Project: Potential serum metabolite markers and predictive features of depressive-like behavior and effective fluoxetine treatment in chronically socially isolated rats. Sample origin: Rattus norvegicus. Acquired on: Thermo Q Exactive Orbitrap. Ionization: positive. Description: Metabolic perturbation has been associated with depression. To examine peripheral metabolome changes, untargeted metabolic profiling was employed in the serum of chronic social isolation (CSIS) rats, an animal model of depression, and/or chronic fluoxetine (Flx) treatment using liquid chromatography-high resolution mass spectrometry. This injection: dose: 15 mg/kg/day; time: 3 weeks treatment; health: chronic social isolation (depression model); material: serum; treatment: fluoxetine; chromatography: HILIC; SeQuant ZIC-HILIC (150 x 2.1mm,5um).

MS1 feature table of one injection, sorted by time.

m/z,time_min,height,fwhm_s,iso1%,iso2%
104.107,17.35,1.7e6,23,-,-
153.032,17.35,3.3e4,66,-,-
139.123,17.35,2.5e4,320,-,-
153.102,17.35,2.3e4,300,-,-
134.060,17.35,2.2e4,162,-,-
113.963,17.35,1.9e4,26,-,-
244.128,17.41,3.6e5,16,-,-
153.113,17.41,2.7e5,16,-,-
246.133,17.41,5.1e4,155,-,-
255.003,17.41,2.1e4,16,-,-
89.059,17.41,2.0e4,36,-,-
171.076,17.41,1.8e4,33,-,-
130.159,17.46,4.7e5,39,-,-
69.045,17.46,1.3e5,929,-,-
238.111,17.46,8.5e4,452,-,-
238.089,17.46,7.2e4,303,-,-
163.030,17.46,5.4e4,155,-,-
124.076,17.46,5.3e4,512,-,-
123.091,17.46,4.6e4,13,-,-
138.055,17.46,4.3e4,443,-,-
98.096,17.46,2.8e4,76,-,-
146.117,17.46,2.7e4,218,-,-
135.087,17.46,2.2e4,73,-,-
77.091,17.46,2.2e4,168,-,-
368.424,17.46,2.0e4,66,-,-
195.160,17.52,9.0e4,16,-,-
213.098,17.52,8.0e4,13,-,-
112.099,17.52,4.3e4,23,-,-
88.050,17.52,4.0e4,583,-,-
152.026,17.52,3.5e4,152,-,-
786.597,17.52,2.3e4,185,-,-
152.036,17.52,2.0e4,13,-,-
782.565,17.57,2.9e4,238,-,-
270.977,17.57,2.3e4,30,-,-
105.070,17.57,2.2e4,556,-,-
174.081,17.57,2.1e4,33,-,-
260.171,17.63,5.7e4,13,-,-
107.967,17.63,4.3e4,56,-,-
202.107,17.63,2.2e4,429,-,-
132.102,17.68,1.1e6,66,7,-
128.070,17.68,8.8e5,26,7,-
74.060,17.68,6.6e5,359,-,-
216.122,17.68,2.8e4,277,-,-
155.081,17.68,2.6e4,277,-,-
354.931,17.68,2.3e4,109,-,-
200.128,17.68,2.1e4,303,-,-
122.547,17.68,2.1e4,56,-,-
129.104,17.68,2.0e4,116,-,-
205.041,17.68,1.9e4,26,-,-
239.089,17.68,1.9e4,43,-,-
74.096,17.74,1.7e6,26,-,-
84.081,17.74,1.1e6,26,-,-
207.057,17.74,7.1e5,919,-,-
144.982,17.74,6.8e5,135,-,-
125.015,17.74,5.7e5,320,-,-
166.041,17.74,5.5e5,766,-,-
163.107,17.74,5.3e5,13,-,-
146.081,17.74,3.5e5,36,-,-
170.165,17.74,3.4e5,13,-,-
141.113,17.74,3.1e5,56,-,-
173.078,17.74,2.9e5,499,-,-
209.054,17.74,2.2e5,829,15,-
127.012,17.74,1.7e5,922,-,-
151.035,17.74,1.7e5,185,-,-
239.148,17.74,5.7e4,135,-,-
250.177,17.74,5.2e4,102,-,-
174.112,17.74,3.3e4,30,-,-
83.044,17.74,2.1e4,36,-,-
254.093,17.74,2.1e4,39,-,-
406.328,17.74,2.0e4,40,-,-
178.990,17.74,2.0e4,30,-,-
85.076,17.74,2.0e4,36,-,-
138.066,17.74,1.9e4,46,-,-
362.925,17.74,1.9e4,26,-,-
276.195,17.74,1.8e4,23,-,-
256.263,17.74,1.8e4,50,-,-
152.070,17.79,6.4e4,593,-,-
83.066,17.79,3.6e4,30,-,-
133.063,17.79,2.2e4,149,-,-
376.320,17.79,2.2e4,40,-,-
176.113,17.79,2.1e4,175,-,-
151.625,17.85,5.0e5,17,-,-
60.045,17.85,2.0e5,13,-,-
246.156,17.90,3.0e4,13,-,-
189.134,17.96,1.8e5,17,-,-
302.243,17.96,2.9e4,13,-,-
317.131,17.96,1.9e4,13,-,-
104.107,18.01,1.7e6,40,-,-
84.081,18.01,1.0e6,241,-,-
61.029,18.01,2.1e5,139,-,-
295.149,18.01,1.1e5,26,-,-
145.133,18.01,2.8e4,13,-,-
80.037,18.01,2.1e4,116,-,-
160.075,18.01,1.9e4,129,-,-
172.058,18.01,1.8e4,63,-,-
90.055,18.07,1.0e6,46,-,-
114.091,18.07,2.7e5,389,-,-
112.112,18.07,1.3e5,201,-,-
189.073,18.07,6.3e4,59,-,-
810.596,18.07,2.9e4,89,-,-
